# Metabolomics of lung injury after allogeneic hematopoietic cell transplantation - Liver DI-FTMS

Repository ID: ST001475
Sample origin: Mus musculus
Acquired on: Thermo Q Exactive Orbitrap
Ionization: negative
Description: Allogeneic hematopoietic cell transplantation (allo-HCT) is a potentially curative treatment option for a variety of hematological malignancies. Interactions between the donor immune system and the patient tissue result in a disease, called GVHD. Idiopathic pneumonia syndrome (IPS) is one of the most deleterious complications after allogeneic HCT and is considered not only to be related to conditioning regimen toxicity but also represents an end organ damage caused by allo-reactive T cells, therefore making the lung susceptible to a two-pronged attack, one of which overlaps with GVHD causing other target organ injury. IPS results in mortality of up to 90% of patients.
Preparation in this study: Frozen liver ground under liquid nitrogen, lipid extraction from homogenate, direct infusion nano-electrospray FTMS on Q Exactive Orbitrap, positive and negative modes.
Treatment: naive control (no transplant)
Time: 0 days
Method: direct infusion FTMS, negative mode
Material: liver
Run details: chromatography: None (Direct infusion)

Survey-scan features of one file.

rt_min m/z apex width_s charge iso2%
2.50 891.723 2.2e5 59 - -
2.50 916.726 8.5e4 377 - -
2.50 914.809 8.4e4 124 1 -
2.50 1107.821 7.6e4 237 - -
2.59 868.564 2.7e5 113 - -
2.59 826.584 2.0e5 86 - -
2.59 876.744 7.2e4 38 - -
2.59 802.517 6.2e4 32 - -
2.68 824.578 3.2e5 135 - -
2.68 792.547 7.3e4 65 - -
2.77 855.583 9.7e4 334 - -
2.77 874.585 7.1e4 48 - -
2.77 741.528 7.0e4 54 - -
2.86 1118.824 2.8e5 302 - -
2.86 850.584 2.4e5 129 - -
2.86 907.785 1.6e5 156 - -
2.86 1450.796 9.3e4 280 - -
2.86 810.602 8.0e4 108 - -
2.86 832.587 7.8e4 334 - -
2.95 786.853 1.7e5 404 - -
2.95 769.550 1.5e5 129 - -
2.95 1184.816 9.7e4 302 - -
2.95 895.745 8.6e4 92 - -
2.95 631.491 8.0e4 124 - -
2.95 588.468 6.9e4 59 - -
3.04 952.838 3.5e5 361 - -
3.04 772.561 1.1e5 237 - -
3.04 801.541 7.2e4 70 - -
3.13 886.555 1.2e6 48 - -
3.13 1352.814 6.3e5 350 - -
3.13 1152.826 5.6e5 329 1 -
3.13 771.520 9.4e4 75 - -
3.13 820.855 9.0e4 221 - -
3.13 1004.826 7.8e4 75 - -
3.13 769.514 6.8e4 43 - -
3.13 915.812 6.1e4 54 - -
3.22 202.079 5.9e6 92 - -
3.22 1553.805 1.4e5 350 - -
3.22 291.200 1.0e5 275 - -
3.22 1487.696 9.1e4 399 - -
3.22 913.804 8.0e4 27 - -
3.22 855.599 6.9e4 22 - -
3.22 870.521 6.8e4 48 - -
3.40 329.153 8.0e4 65 - -
3.49 886.555 1.4e6 38 - -
3.49 827.588 1.8e5 178 - -
3.49 1074.827 1.4e5 383 - -
3.49 918.742 1.2e5 366 - -
3.49 1485.801 1.1e5 329 - -
3.49 1287.825 9.7e4 145 - -
3.49 1568.775 9.2e4 345 - -
3.49 1390.806 9.1e4 366 - -
3.49 913.801 9.0e4 59 - -
3.49 1454.702 8.8e4 259 - -
3.49 888.571 8.3e4 81 - -
3.49 773.535 8.2e4 65 - -
3.49 277.185 7.9e4 75 - -
3.49 855.601 7.7e4 75 - -
3.49 748.523 7.5e4 65 - -
3.49 745.504 7.5e4 70 - -
3.49 750.545 7.3e4 102 - -
3.49 163.422 7.3e4 129 - -
3.49 657.506 7.0e4 54 - -
3.58 1318.812 5.7e5 329 - -
3.58 1052.832 5.0e5 323 1 -
3.58 986.840 4.2e5 291 - -
3.58 1086.834 4.2e5 275 1 -
3.58 1384.803 2.9e5 323 1 95
3.58 868.564 2.7e5 70 - -
3.58 1219.821 1.0e5 345 - -
3.58 1187.831 9.4e4 232 - -
3.58 1490.800 9.0e4 393 - -
3.58 156.090 8.7e4 388 - -
3.58 920.849 8.4e4 113 - -
3.58 835.648 8.4e4 399 - -
3.58 152.312 8.1e4 372 - -
3.58 670.592 7.6e4 129 - -
3.58 736.521 7.6e4 38 - -
3.58 1522.691 7.4e4 70 - -
3.58 1276.739 6.8e4 27 - -
3.58 820.523 6.6e4 48 - -
3.67 886.847 3.3e5 329 - -
3.67 974.834 7.9e4 70 - -
3.67 651.477 7.3e4 32 - -
3.76 891.722 2.1e5 43 - -
3.76 906.780 1.4e5 38 - -
4.03 903.772 1.4e5 221 - -
4.03 1220.713 9.5e4 339 - -
4.03 920.758 8.5e4 226 - -
4.12 911.799 1.3e5 377 1 76
4.12 854.598 1.1e5 248 - -
4.12 1388.695 8.9e4 372 - -
4.12 1522.691 7.4e4 156 - -
4.12 874.577 7.2e4 75 - -
4.12 919.332 6.7e4 221 - -
4.21 768.547 2.4e5 199 - -
4.21 834.611 8.6e4 232 - -
4.21 1088.729 7.2e4 81 - -
4.30 886.555 1.0e6 189 - -
4.30 1174.821 9.1e4 345 - -
4.30 699.619 6.2e4 65 - -
4.39 849.581 2.6e5 205 - -
4.39 853.595 1.3e5 205 - -
4.39 173.442 1.1e5 92 - -
4.39 914.808 7.7e4 43 - -
4.39 744.530 7.3e4 81 - -
4.39 250.976 7.1e4 43 - -
4.39 811.606 6.1e4 54 - -
4.48 919.751 1.1e5 178 - -
4.48 1322.703 8.0e4 323 - -
4.48 857.608 6.8e4 32 - -
4.57 891.723 2.5e5 48 - -
4.57 907.782 1.5e5 151 - -
4.57 831.600 9.6e4 113 - -
4.57 745.533 7.5e4 232 - -
4.57 856.605 7.3e4 172 - -
4.57 876.744 6.9e4 210 - -
4.57 634.501 6.3e4 81 - -
4.57 875.741 6.0e4 22 - -
4.66 847.575 4.2e5 388 - -
4.66 825.581 2.6e5 248 - -
4.66 800.561 2.3e5 151 1 70
4.66 851.588 2.1e5 210 - -
4.66 906.777 1.6e5 92 - -
4.66 796.537 1.1e5 377 - -
4.66 830.598 1.1e5 210 1 -
4.66 1254.715 1.0e5 399 - -
4.66 875.587 8.8e4 140 - -
4.66 1073.834 7.8e4 280 - -
4.66 738.542 7.7e4 108 - -
4.66 847.584 7.5e4 92 - -
4.66 881.761 6.7e4 172 - -
4.66 1508.717 6.5e4 54 - -
4.74 202.078 5.2e5 54 - -
4.74 824.578 3.0e5 210 - -
4.74 850.584 2.4e5 32 - -
4.74 912.802 1.1e5 183 - -
4.74 920.751 1.0e5 356 - -
4.74 922.754 8.8e4 205 1 -
4.74 874.584 8.1e4 113 - -
4.74 217.085 8.1e4 92 - -
4.74 855.599 7.5e4 22 - -
4.74 858.611 6.8e4 92 - -
4.83 903.767 1.8e5 377 1 -
4.83 906.776 1.6e5 178 - -
4.83 905.779 1.6e5 226 - -
4.83 895.745 8.1e4 248 - -
4.83 974.834 8.0e4 183 - -
4.92 795.544 5.0e5 178 - -
4.92 768.547 2.1e5 178 - -
4.92 768.534 1.0e5 356 - -
4.92 777.560 8.2e4 296 - -
4.92 831.584 8.1e4 108 - -
4.92 832.605 7.8e4 145 - -
4.92 879.754 7.7e4 59 - -
4.92 631.491 7.4e4 162 - -
4.92 822.636 6.3e4 48 - -
5.01 836.618 8.0e4 32 - -
5.10 202.079 5.7e6 75 - -
5.10 790.517 7.7e4 280 - -
5.10 915.812 7.4e4 140 - -
5.10 250.976 6.3e4 70 - -
5.28 827.586 1.5e5 38 - -
5.28 654.496 6.3e4 59 - -
5.28 632.494 6.0e4 146 - -
5.37 924.762 8.0e4 205 - -
5.55 917.738 1.2e5 22 - -
5.55 921.752 1.0e5 70 - -
5.55 772.561 9.3e4 124 - -
5.55 831.601 7.9e4 43 - -
5.55 833.608 6.0e4 38 - -
5.64 1004.827 6.4e4 119 - -
5.64 1566.700 6.2e4 92 - -
5.73 913.802 8.9e4 113 - -
5.73 1454.703 6.6e4 129 - -
5.82 850.584 1.9e5 75 - -
5.82 904.768 1.6e5 248 - -
5.82 906.782 1.5e5 129 - -
5.82 800.551 6.7e4 59 - -
5.82 831.584 5.8e4 97 - -
5.91 868.565 2.3e5 124 - -
5.91 891.723 2.3e5 167 - -
5.91 919.754 1.0e5 151 - -
5.91 922.754 8.1e4 75 - -
5.91 925.766 6.4e4 124 - -
5.91 1421.704 6.4e4 43 - -
5.91 878.751 6.4e4 146 - -
5.91 750.546 6.1e4 129 - -
5.91 163.422 5.4e4 97 - -
5.91 582.948 5.3e4 32 - -
6.00 836.618 6.2e4 49 - -
6.00 744.530 6.0e4 27 - -
6.00 858.611 5.9e4 65 - -
6.09 1339.813 3.4e5 49 - -
6.09 894.734 1.8e5 129 - -
6.09 801.566 1.6e5 146 - -
6.09 1286.705 1.0e5 361 - -
6.09 770.554 1.0e5 70 - -
6.09 914.808 7.1e4 27 - -
6.09 810.603 6.5e4 140 - -
